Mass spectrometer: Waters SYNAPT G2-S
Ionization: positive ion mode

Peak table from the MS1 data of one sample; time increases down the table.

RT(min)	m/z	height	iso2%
5.85	233.050	1.3e3	-
5.85	249.024	1.3e3	-
5.85	279.170	1.2e3	-
5.85	239.139	8.1e2	-
5.85	832.246	7.0e2	-
5.85	145.086	7.0e2	-
5.85	227.042	4.4e2	-
5.85	161.108	4.4e2	-
5.85	280.173	4.3e2	-
5.87	224.091	7.9e2	-
5.87	487.505	5.2e2	-
5.87	326.086	4.4e2	-
5.87	219.112	4.4e2	-
5.87	381.173	4.1e2	-
5.88	110.071	1.9e3	-
5.88	152.082	9.9e2	-
5.88	156.076	9.3e2	-
5.88	181.037	7.5e2	-
5.88	180.076	6.8e2	-
5.88	220.069	5.8e2	-
5.90	269.123	7.8e2	-
5.90	195.112	4.7e2	-
5.90	298.091	4.3e2	-
5.90	203.019	3.9e2	-
5.92	447.091	1.9e3	-
5.92	187.045	1.1e3	-
5.92	240.053	5.8e2	-
5.92	202.070	4.4e2	-
5.92	125.071	4.2e2	-
5.96	280.165	1.1e3	-
5.96	346.054	8.7e2	-
5.96	282.180	7.1e2	-
5.96	153.040	5.8e2	-
5.96	196.097	5.6e2	-
5.96	214.118	5.3e2	-
5.96	104.070	4.4e2	-
5.96	413.121	3.9e2	-
5.98	152.057	1.8e3	-
5.98	190.118	9.9e2	-
5.98	252.159	8.6e2	-
5.98	459.473	8.3e2	-
5.98	325.089	8.2e2	-
5.98	127.050	5.9e2	-
5.98	335.093	5.0e2	-
5.98	382.051	4.8e2	-
5.98	211.107	4.3e2	-
6.00	238.073	8.0e2	-
6.00	168.065	4.8e2	-
6.00	295.165	4.8e2	-
6.00	158.117	4.1e2	-
6.00	192.068	3.9e2	-
6.02	760.218	1.4e3	-
6.02	360.067	1.4e3	-
6.02	184.036	1.1e3	-
6.02	833.238	9.6e2	-
6.02	376.040	8.8e2	-
6.02	834.239	8.6e2	-
6.02	245.149	4.9e2	-
6.02	398.026	4.9e2	-
6.02	200.009	4.1e2	-
6.03	240.095	1.7e3	-
6.03	832.239	1.1e3	-
6.03	610.182	7.4e2	-
6.03	281.098	6.3e2	-
6.03	323.111	5.0e2	-
6.03	762.218	3.9e2	-
6.05	209.128	7.2e2	-
6.05	256.068	6.0e2	-
6.05	197.051	5.2e2	-
6.05	159.076	4.9e2	-
6.05	351.068	4.4e2	-
6.05	189.123	4.2e2	-
6.07	155.081	1.4e3	-
6.07	190.119	1.3e3	-
6.07	184.094	5.1e2	-
6.07	158.118	4.5e2	-
6.08	319.135	1.7e3	-
6.08	335.109	1.1e3	14
6.08	362.368	9.1e2	-
6.08	290.150	9.0e2	-
6.10	309.095	1.6e3	-
6.10	166.097	8.3e2	-
6.10	687.198	4.8e2	-
6.12	229.130	1.3e3	-
6.12	113.023	7.9e2	-
6.12	253.129	7.9e2	-
6.12	311.036	5.0e2	-
6.14	515.536	7.9e2	-
6.14	290.123	7.7e2	-
6.15	334.175	1.6e3	-
6.15	283.139	1.3e3	-
6.17	261.123	1.0e3	-
6.17	189.087	8.4e2	-
6.17	114.066	6.1e2	-
6.17	170.032	5.5e2	-
6.17	167.070	4.5e2	-
6.17	128.070	4.0e2	-
6.17	262.128	3.9e2	-
6.17	241.129	3.8e2	-
6.19	271.059	1.7e3	-
6.22	319.127	1.6e3	-
6.22	251.138	9.9e2	-
6.23	335.096	9.9e2	-
6.23	279.133	7.4e2	-
6.23	550.626	4.7e2	-
6.25	255.133	1.7e3	-
6.25	194.117	1.2e3	-
6.25	319.125	9.7e2	-
6.25	239.137	7.5e2	-
6.25	134.096	7.1e2	-
6.25	343.062	6.4e2	-
6.25	224.092	6.2e2	-
6.25	241.031	3.8e2	-
6.27	265.154	1.8e3	-
6.27	263.145	9.1e2	-
6.27	269.123	6.5e2	-
6.27	164.070	5.5e2	-
6.27	219.047	5.3e2	-
6.27	204.067	4.7e2	-
6.27	202.070	3.9e2	-
6.28	325.088	9.9e2	-
6.28	211.143	4.1e2	-
6.30	592.294	1.5e3	-
6.30	136.048	5.2e2	-
6.32	154.134	5.6e2	-
6.34	298.091	8.8e2	-
6.34	257.080	7.9e2	-
6.35	198.123	6.4e2	-
6.37	152.056	1.7e3	-
6.37	346.053	7.6e2	-
6.37	174.123	5.8e2	-
6.39	264.158	1.1e3	-
6.39	244.128	1.1e3	-
6.39	203.138	8.4e2	-
6.39	152.070	6.9e2	-
6.39	100.075	5.2e2	-
6.40	310.175	8.1e2	-
6.40	168.065	6.6e2	-
6.40	550.625	4.4e2	-
6.40	118.086	4.3e2	-
6.40	611.184	4.3e2	-
6.42	760.215	1.3e3	-
6.42	242.157	7.8e2	-
6.42	192.123	6.3e2	-
6.44	168.051	1.3e3	-
6.44	316.211	6.2e2	-
6.44	320.159	4.5e2	-
6.46	266.156	1.2e3	-
6.46	266.147	8.1e2	-
6.46	273.106	4.9e2	-
6.46	242.148	4.8e2	-
6.46	365.127	4.4e2	-
6.48	335.109	1.5e3	-
6.48	189.087	1.2e3	-
6.48	382.109	5.4e2	-
6.48	298.095	4.0e2	-
6.50	180.101	1.4e3	-
6.50	317.079	9.4e2	-
6.50	305.121	4.6e2	-
6.50	247.138	4.0e2	-
6.52	271.059	1.7e3	-
6.52	319.125	1.0e3	-
6.52	283.139	9.2e2	-
6.52	243.144	7.2e2	-
6.52	181.097	5.0e2	-
6.52	297.698	4.0e2	-
6.54	279.133	1.3e3	-
6.54	211.144	5.7e2	-
6.54	128.070	5.2e2	-
6.54	159.112	4.2e2	-
6.54	148.096	3.9e2	-
6.55	164.070	1.1e3	-
6.55	335.099	6.5e2	-
6.55	159.076	4.5e2	-
6.57	319.129	8.2e2	-
6.57	144.113	4.9e2	-
6.57	211.114	4.3e2	-
6.59	448.058	1.7e3	13
6.59	432.085	1.6e3	-
6.59	686.199	1.2e3	-
6.59	335.072	1.1e3	-
6.59	307.077	9.2e2	-
6.59	291.104	7.4e2	-
6.59	487.503	5.1e2	-
6.59	362.100	5.0e2	-
6.59	384.079	4.4e2	-
6.59	191.048	4.3e2	-
6.59	167.069	4.1e2	-
6.60	228.068	6.7e2	-
6.60	384.071	4.4e2	-
6.62	834.243	8.3e2	-
6.62	410.104	8.0e2	-
6.62	246.078	5.3e2	-
6.64	257.080	1.0e3	-
6.64	345.092	8.1e2	-
6.64	111.055	8.0e2	-
6.64	612.186	6.8e2	-
6.64	245.113	6.7e2	-
6.64	238.143	6.2e2	-
6.64	333.113	4.3e2	-
